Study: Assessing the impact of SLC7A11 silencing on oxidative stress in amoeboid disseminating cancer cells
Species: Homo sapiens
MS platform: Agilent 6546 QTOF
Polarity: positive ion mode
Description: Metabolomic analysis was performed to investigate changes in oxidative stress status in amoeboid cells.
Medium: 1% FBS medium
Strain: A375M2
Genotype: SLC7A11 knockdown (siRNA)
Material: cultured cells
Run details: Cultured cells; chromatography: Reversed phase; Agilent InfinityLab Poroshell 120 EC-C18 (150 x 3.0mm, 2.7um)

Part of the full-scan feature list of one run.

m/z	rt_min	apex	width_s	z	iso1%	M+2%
526.359	8.51	4.6e3	12	-	-	-
621.194	8.51	4.6e3	9	-	-	-
275.108	8.52	1.4e4	10	-	-	-
218.909	8.52	5.9e3	19	-	-	-
621.320	8.52	4.8e3	10	-	-	-
398.873	8.54	6.8e3	151	-	-	-
632.791	8.54	4.8e3	9	-	-	-
249.156	8.56	2.1e4	5	1	19	-
117.930	8.56	1.4e4	15	-	-	-
374.903	8.56	1.3e4	22	-	-	-
144.101	8.56	1.2e4	10	-	-	-
227.174	8.56	7.2e3	5	-	-	-
396.888	8.56	6.1e3	7	-	-	-
233.890	8.56	4.8e3	16	-	-	-
200.900	8.56	4.6e3	20	-	-	-
140.949	8.57	1.3e4	21	-	-	-
246.933	8.57	1.3e4	21	-	-	-
376.892	8.57	9.4e3	22	-	-	-
239.966	8.57	9.4e3	23	-	-	-
155.080	8.57	7.2e3	6	-	-	-
100.963	8.57	5.0e3	18	-	-	-
199.941	8.57	4.6e3	18	-	-	-
216.920	8.57	4.6e3	19	-	-	-
218.938	8.59	1.6e4	19	-	-	-
102.942	8.59	8.7e3	18	-	-	-
282.891	8.59	7.7e3	18	-	-	-
127.072	8.61	4.5e3	23	-	-	-
829.914	8.62	1.2e4	7	3	76	-
859.071	8.62	7.1e3	5	3	139	-
736.781	8.62	6.5e3	4	-	-	-
731.360	8.62	5.8e3	4	-	-	-
882.413	8.62	5.1e3	5	-	-	-
853.576	8.62	5.1e3	4	-	-	-
849.092	8.62	4.8e3	6	-	-	-
852.917	8.64	2.1e4	5	2	54	-
618.072	8.64	2.1e4	5	-	-	-
617.948	8.64	2.1e4	5	-	-	-
988.708	8.64	1.9e4	7	-	-	-
618.198	8.64	1.6e4	4	-	-	-
617.821	8.64	1.5e4	5	2	58	-
